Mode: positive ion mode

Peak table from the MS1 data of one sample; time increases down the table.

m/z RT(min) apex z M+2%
200.237 5.06 2.2e4 1 -
282.907 5.06 3.6e3 - -
215.092 5.07 5.1e3 - -
158.961 5.08 1.1e4 - -
219.899 5.08 3.2e3 - -
289.292 5.08 3.9e3 - -
443.230 5.09 4.1e3 - -
282.903 5.10 3.5e3 - -
537.204 5.11 1.2e4 - -
318.105 5.11 8.6e3 1 54
300.290 5.11 3.1e3 - -
215.158 5.11 2.2e4 - -
491.229 5.11 2.0e4 1 54
535.203 5.11 1.0e4 1 -
257.979 5.12 3.3e3 - -
399.769 5.13 3.5e3 - -
254.246 5.14 2.0e4 1 -
256.954 5.15 3.7e3 - -
214.251 5.16 8.4e3 - -
177.953 5.16 5.1e3 - -
282.903 5.16 3.6e3 - -
329.007 5.16 3.2e3 - -
350.986 5.17 6.9e3 - -
348.989 5.17 6.8e3 - -
251.000 5.17 3.3e3 - -
327.006 5.17 3.4e3 - -
761.585 5.17 3.0e3 - -
327.177 5.19 3.3e3 - -
256.299 5.19 7.5e3 - -
282.907 5.20 3.8e3 - -
289.104 5.20 3.2e3 - -
255.945 5.20 1.1e4 - -
219.899 5.21 3.6e3 - -
407.239 5.21 3.1e3 - -
82.014 5.22 6.2e3 - -
228.267 5.22 5.5e3 - -
255.942 5.23 1.1e4 - -
786.596 5.23 3.9e3 - -
110.008 5.23 1.6e4 - -
185.114 5.24 7.0e3 - -
218.151 5.24 5.2e3 - -
231.904 5.25 6.3e3 - -
126.990 5.26 5.0e3 - -
238.216 5.27 6.3e3 - -
257.975 5.27 3.3e3 - -
839.459 5.28 3.3e3 - -
790.552 5.28 3.2e3 - -
839.659 5.28 3.4e3 - -
219.899 5.29 3.2e3 - -
126.994 5.32 4.4e3 - -
413.337 5.32 3.0e3 - -
298.272 5.32 5.8e3 - -
174.127 5.33 1.1e4 1 -
369.311 5.33 4.1e3 - -
272.936 5.34 8.0e3 - -
761.588 5.34 3.4e3 1 -
209.188 5.34 3.1e3 - -
324.236 5.34 8.5e3 1 -
168.028 5.35 4.3e3 - -
231.907 5.36 6.8e3 - -
627.532 5.36 5.2e3 - -
399.769 5.38 3.8e3 - -
282.907 5.38 3.7e3 - -
236.999 5.39 5.6e3 - -
301.074 5.39 3.5e3 - -
229.140 5.40 3.5e3 - -
282.903 5.41 3.8e3 - -
437.192 5.41 2.1e4 1 -
415.211 5.42 6.9e3 1 -
453.166 5.42 6.7e3 1 -
268.264 5.42 5.3e3 - -
514.315 5.42 3.5e3 1 -
786.594 5.43 3.9e3 - -
429.368 5.43 2.2e4 1 -
346.197 5.44 1.7e4 1 -
238.112 5.45 2.0e4 2 -
325.138 5.45 4.5e3 1 -
482.324 5.45 3.9e3 - -
521.218 5.45 3.1e3 1 -
459.465 5.45 2.0e4 - -
230.122 5.45 4.2e3 - -
159.077 5.46 5.5e3 - -
307.127 5.46 4.3e3 - -
168.024 5.47 3.8e3 - -
395.330 5.48 3.6e3 - -
282.907 5.48 3.4e3 - -
125.085 5.49 3.1e3 - -
293.209 5.50 6.1e3 - -
337.234 5.50 5.3e3 - -
457.229 5.51 1.1e4 1 -
362.890 5.51 2.2e4 - -
188.919 5.51 1.4e4 - -
316.055 5.51 1.1e4 - -
151.034 5.51 9.1e3 - -
231.908 5.51 8.7e3 - -
273.955 5.51 5.6e3 - -
212.071 5.51 4.3e3 - -
77.037 5.51 3.9e3 - -
167.013 5.52 1.5e4 - -
176.555 5.52 3.4e3 - -
539.209 5.52 1.2e4 1 -
391.244 5.52 3.0e3 - -
258.281 5.53 5.4e3 - -
218.151 5.53 4.8e3 - -
318.298 5.54 8.5e3 - -
531.266 5.54 4.1e3 - -
282.907 5.54 3.7e3 - -
256.168 5.54 3.0e3 - -
272.200 5.55 9.6e3 - -
459.378 5.55 7.2e3 1 -
272.936 5.57 7.3e3 - -
147.035 5.57 4.5e3 - -
255.013 5.57 3.2e3 - -
219.899 5.57 3.1e3 - -
288.197 5.57 9.3e3 - -
229.139 5.57 3.6e3 - -
455.384 5.59 9.1e3 1 -
73.532 5.59 4.8e3 - -
256.954 5.60 3.9e3 - -
272.933 5.61 7.0e3 - -
257.979 5.61 3.1e3 - -
382.316 5.62 1.2e4 1 -
175.133 5.62 7.1e3 - -
321.129 5.62 3.4e3 - -
104.107 5.63 7.4e3 - -
149.059 5.63 3.4e3 - -
255.942 5.63 1.0e4 - -
437.193 5.64 3.5e3 1 -
126.990 5.64 4.9e3 - -
603.533 5.64 4.3e3 - -
176.554 5.64 3.4e3 - -
229.142 5.65 3.7e3 - -
255.010 5.65 3.2e3 - -
328.319 5.66 9.9e3 1 -
255.945 5.66 1.1e4 - -
350.254 5.66 4.7e3 1 -
518.325 5.68 6.0e3 1 -
228.267 5.69 1.2e4 - -
494.324 5.69 8.3e3 - -
542.323 5.69 4.3e3 - -
257.975 5.69 3.0e3 - -
266.645 5.70 3.0e3 - -
241.178 5.71 3.8e3 - -
284.292 5.71 6.0e3 - -
300.290 5.72 2.1e4 1 4
322.271 5.72 1.1e4 1 -
231.907 5.72 6.1e3 - -
252.266 5.72 5.1e3 - -
264.268 5.72 4.4e3 - -
485.333 5.73 3.1e3 - -
272.936 5.73 7.2e3 - -
149.060 5.74 5.9e3 - -
229.139 5.74 4.0e3 - -
625.244 5.74 3.2e3 1 -
328.320 5.75 8.8e3 1 -
441.204 5.75 3.2e3 - -
125.086 5.75 3.7e3 - -
445.339 5.76 5.2e3 1 -
282.903 5.76 4.0e3 - -
374.322 5.77 4.1e3 - -
242.282 5.77 5.7e3 1 -
217.104 5.77 3.4e3 - -
290.945 5.78 3.0e3 - -
452.277 5.79 6.2e3 1 -
215.092 5.79 5.3e3 - -
578.276 5.80 4.4e3 1 -
316.321 5.80 3.5e3 - -
308.616 5.80 3.1e3 - -
516.308 5.81 8.0e3 1 -
372.310 5.81 6.7e3 1 -
258.278 5.81 1.0e4 1 -
304.299 5.82 1.6e4 1 -
290.945 5.82 3.3e3 - -
255.193 5.83 1.6e4 - -
502.288 5.83 4.0e3 - -
391.242 5.84 3.7e3 - -
277.236 5.85 5.0e3 - -
256.299 5.85 5.0e3 - -
399.770 5.85 4.3e3 - -
322.295 5.85 4.0e3 - -
321.262 5.86 1.3e4 - -
527.131 5.86 1.0e4 1 13
325.196 5.86 5.9e3 - -
511.157 5.86 1.7e4 1 5
284.295 5.86 5.3e3 - -
790.555 5.86 3.1e3 - -
302.305 5.87 1.9e4 1 -
255.945 5.87 1.0e4 - -
284.292 5.87 5.1e3 - -
218.151 5.87 4.5e3 - -
415.352 5.88 1.0e4 1 -
279.233 5.88 3.7e3 - -
478.296 5.88 3.4e3 - -
126.995 5.89 4.4e3 - -
279.092 5.90 7.9e3 - -
703.571 5.90 4.6e3 - -
361.276 5.90 3.6e3 - -
279.647 5.91 1.3e4 - -
502.292 5.91 8.3e3 1 -
542.320 5.92 4.6e3 - -
225.911 5.92 4.1e3 - -
437.194 5.92 3.3e3 - -
761.591 5.92 3.9e3 - -
790.556 5.92 3.2e3 1 -
544.337 5.93 1.1e4 1 -
291.646 5.93 4.5e3 2 -
291.196 5.93 6.6e3 - -
231.907 5.94 5.4e3 - -
627.533 5.95 5.3e3 - -
260.638 5.96 5.3e3 - -
369.351 5.96 4.5e3 - -
229.139 5.97 4.0e3 - -
282.903 5.97 3.8e3 - -
526.291 5.97 1.2e4 1 -
225.911 5.97 4.1e3 - -
303.647 5.99 6.4e3 2 -
236.999 5.99 4.3e3 - -
568.337 5.99 1.9e4 1 -
500.267 5.99 3.4e3 - -
516.239 5.99 3.1e3 1 -
457.399 6.00 9.0e3 1 -
479.186 6.00 8.1e3 - -
497.197 6.00 6.4e3 1 -
270.622 6.00 5.3e3 - -
473.195 6.00 5.1e3 - -
258.623 6.00 4.3e3 - -
361.272 6.00 3.7e3 1 -
540.241 6.00 3.7e3 - -
337.272 6.00 3.2e3 - -
524.269 6.01 5.1e3 - -
88.952 6.01 1.9e4 - -
188.919 6.01 1.4e4 - -
231.909 6.01 1.2e4 - -
318.874 6.01 7.9e3 - -
100.112 6.01 4.9e3 - -
319.190 6.01 4.2e3 - -
273.952 6.01 4.0e3 - -
77.038 6.01 3.9e3 - -
255.942 6.02 1.0e4 - -
603.291 6.02 6.3e3 - -
558.289 6.02 4.8e3 - -
659.247 6.02 4.4e3 1 -
271.660 6.02 1.3e4 2 -
321.623 6.02 1.2e4 2 -
566.320 6.02 1.1e4 1 -
621.282 6.02 7.8e3 1 -
292.149 6.02 7.3e3 2 -
61.008 6.02 7.2e3 - -
330.124 6.02 6.7e3 - -
628.290 6.02 4.7e3 1 -
539.314 6.02 4.5e3 2 -
327.077 6.02 4.5e3 - -
643.276 6.02 3.9e3 1 48
588.312 6.02 3.2e3 1 -
313.634 6.03 5.2e3 2 -
281.645 6.03 3.2e3 - -
436.283 6.05 4.3e3 - -
125.084 6.06 4.3e3 - -
231.904 6.08 4.9e3 - -
255.945 6.09 9.7e3 - -
448.340 6.10 6.9e3 1 -
627.537 6.10 4.6e3 - -
332.333 6.11 6.8e3 1 -
301.074 6.11 4.1e3 - -
235.169 6.12 1.4e4 1 -
424.340 6.12 8.9e3 1 -
272.933 6.12 6.7e3 - -
185.115 6.12 7.0e3 - -
298.346 6.13 3.9e3 - -
528.308 6.13 5.5e3 1 23
217.104 6.13 3.8e3 - -
508.339 6.14 7.9e3 1 -
476.277 6.14 3.5e3 1 -
81.520 6.14 2.1e4 - -
454.292 6.15 1.8e4 1 -
313.273 6.15 1.7e4 1 -
246.623 6.15 5.6e3 - -
570.355 6.16 7.5e3 1 -
125.087 6.16 4.0e3 - -
462.297 6.16 1.2e4 1 -
184.073 6.17 2.0e4 - -
240.099 6.17 1.1e4 - -
603.292 6.17 4.9e3 1 -
564.318 6.17 4.6e3 - -
309.624 6.17 1.7e4 2 -
276.654 6.17 1.1e4 2 -
597.280 6.17 1.0e4 1 -
268.660 6.17 8.5e3 - -
336.223 6.17 7.3e3 - -
515.313 6.17 7.2e3 2 -
301.634 6.17 6.6e3 2 -
534.294 6.17 6.4e3 1 -
603.299 6.17 5.5e3 1 -
496.744 6.17 5.0e3 - -
564.309 6.17 4.5e3 1 -
459.249 6.17 4.3e3 - -
177.954 6.17 4.2e3 - -
318.623 6.17 3.9e3 - -
295.194 6.17 3.8e3 - -
318.117 6.17 3.7e3 - -
335.186 6.17 3.2e3 - -
237.002 6.20 4.0e3 - -
332.332 6.21 1.4e4 1 -
126.993 6.21 3.7e3 - -
333.332 6.22 3.3e3 - -
256.954 6.22 3.6e3 - -
479.328 6.23 3.5e3 - -
337.272 6.23 3.0e3 - -
184.003 6.23 9.7e3 - -
231.907 6.23 4.9e3 - -
125.083 6.23 4.4e3 - -
435.284 6.23 3.6e3 - -
126.990 6.24 4.2e3 - -
840.560 6.24 4.5e3 1 -
504.308 6.24 4.2e3 - -
359.190 6.24 3.1e3 - -
303.231 6.25 1.4e4 1 -
796.538 6.25 1.8e4 1 11
801.490 6.25 4.3e3 1 -
292.655 6.26 8.6e3 2 -
600.348 6.26 6.7e3 - -
757.467 6.27 1.5e4 1 -
316.228 6.27 4.4e3 - -
236.999 6.27 4.1e3 - -
532.387 6.27 3.3e3 - -
255.628 6.27 8.4e3 - -
329.208 6.27 5.3e3 - -
538.247 6.27 4.8e3 1 -
401.286 6.27 3.1e3 - -
555.235 6.27 3.1e3 - -
492.240 6.28 2.2e4 1 -
449.198 6.28 1.9e4 1 -
336.309 6.28 1.7e4 - -
365.139 6.28 7.3e3 - -
151.096 6.28 6.2e3 - -
380.334 6.28 5.9e3 - -
375.206 6.28 4.9e3 - -
568.334 6.28 4.7e3 1 -
165.103 6.28 3.5e3 - -
288.600 6.28 3.3e3 - -
279.233 6.28 3.3e3 - -
736.511 6.28 3.2e3 - -
454.510 6.28 1.4e4 - -
714.442 6.28 1.0e4 1 -
490.224 6.28 5.0e3 - -
691.460 6.28 4.8e3 - -
472.213 6.28 3.8e3 - -
729.413 6.28 3.5e3 - -
685.390 6.29 4.9e3 1 -
692.486 6.29 4.4e3 1 -
282.277 6.29 4.0e3 - -
505.275 6.29 3.3e3 2 -
473.270 6.29 3.3e3 - -
513.263 6.29 7.9e3 2 -
604.302 6.29 5.1e3 - -
259.147 6.29 4.8e3 - -
664.722 6.29 4.5e3 - -
343.194 6.29 4.1e3 - -
486.800 6.29 4.0e3 2 -
647.435 6.30 9.2e3 - -
987.566 6.30 7.9e3 1 -
105.109 6.30 5.8e3 - -
259.661 6.31 1.8e4 - -
318.616 6.31 1.0e4 - -
602.272 6.31 8.3e3 - -
482.737 6.31 7.4e3 2 -
648.461 6.31 5.4e3 1 -
302.637 6.31 4.8e3 - -
148.532 6.31 4.5e3 - -
140.543 6.31 4.2e3 - -
518.732 6.31 2.1e4 - -
267.943 6.31 2.1e4 - -
301.634 6.31 2.0e4 2 -
177.956 6.31 1.3e4 - -
515.545 6.31 1.2e4 - -
318.118 6.31 1.1e4 - -
500.688 6.31 9.8e3 - -
500.845 6.31 9.8e3 - -
805.463 6.31 9.1e3 2 -
586.303 6.31 8.8e3 - -
525.301 6.31 7.9e3 2 -
297.146 6.31 7.2e3 2 -
342.336 6.31 6.2e3 - -
517.313 6.31 5.8e3 2 -
788.982 6.31 5.4e3 2 -
522.797 6.31 5.3e3 1 -
557.290 6.31 5.3e3 - -
543.274 6.31 4.9e3 2 -
268.318 6.31 4.9e3 - -
570.266 6.31 4.8e3 - -
159.946 6.31 4.5e3 - -
595.258 6.31 4.5e3 1 -
275.634 6.31 4.4e3 - -
136.930 6.31 3.9e3 - -
327.121 6.31 3.7e3 - -
326.110 6.31 3.7e3 2 -
296.620 6.31 3.6e3 - -
304.607 6.31 3.5e3 - -
564.314 6.32 2.0e4 1 -
524.300 6.32 1.7e4 2 -
